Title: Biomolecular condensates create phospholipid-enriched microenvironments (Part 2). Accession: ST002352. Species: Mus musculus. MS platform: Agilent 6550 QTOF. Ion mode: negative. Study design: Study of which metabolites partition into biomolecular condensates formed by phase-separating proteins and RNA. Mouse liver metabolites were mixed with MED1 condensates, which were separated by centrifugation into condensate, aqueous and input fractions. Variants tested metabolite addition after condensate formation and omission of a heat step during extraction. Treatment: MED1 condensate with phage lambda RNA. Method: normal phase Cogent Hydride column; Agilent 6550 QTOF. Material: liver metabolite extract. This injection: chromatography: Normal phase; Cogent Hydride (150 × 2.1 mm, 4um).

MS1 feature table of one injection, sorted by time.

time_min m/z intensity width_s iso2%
0.79 351.048 3.7e4 11 -
0.79 408.997 3.6e4 18 -
0.79 257.925 3.5e4 11 -
0.79 507.514 2.7e4 9 -
0.79 473.012 2.6e4 10 -
0.79 449.003 2.6e4 11 -
0.79 435.007 2.5e4 11 -
0.79 431.007 2.3e4 9 -
0.79 202.998 2.3e4 11 -
0.79 296.888 2.3e4 8 -
0.79 419.011 2.3e4 9 -
0.79 403.007 2.1e4 10 -
0.79 379.006 2.0e4 8 -
0.79 483.014 2.0e4 8 -
0.79 453.007 1.9e4 9 -
0.79 481.015 1.9e4 8 -
0.79 513.016 1.9e4 9 -
0.79 383.008 1.8e4 8 -
0.79 471.011 1.8e4 7 -
0.79 501.014 1.8e4 8 -
0.79 447.013 1.8e4 9 -
0.79 519.013 1.8e4 8 -
0.79 511.012 1.8e4 8 -
0.79 577.021 1.8e4 7 -
0.79 477.008 1.8e4 7 -
0.79 273.890 1.8e4 8 -
0.79 463.011 1.8e4 7 -
0.79 617.022 1.7e4 6 -
0.79 543.017 1.7e4 7 -
0.79 563.019 1.7e4 9 -
0.79 466.016 1.7e4 7 -
0.79 539.015 1.7e4 7 -
0.79 365.007 1.7e4 7 -
0.79 402.009 1.7e4 8 -
0.79 269.212 1.7e4 8 -
0.79 251.000 1.7e4 8 -
0.79 599.017 1.7e4 7 -
0.79 170.008 1.6e4 7 -
0.79 613.021 1.6e4 7 -
0.79 368.009 1.6e4 5 -
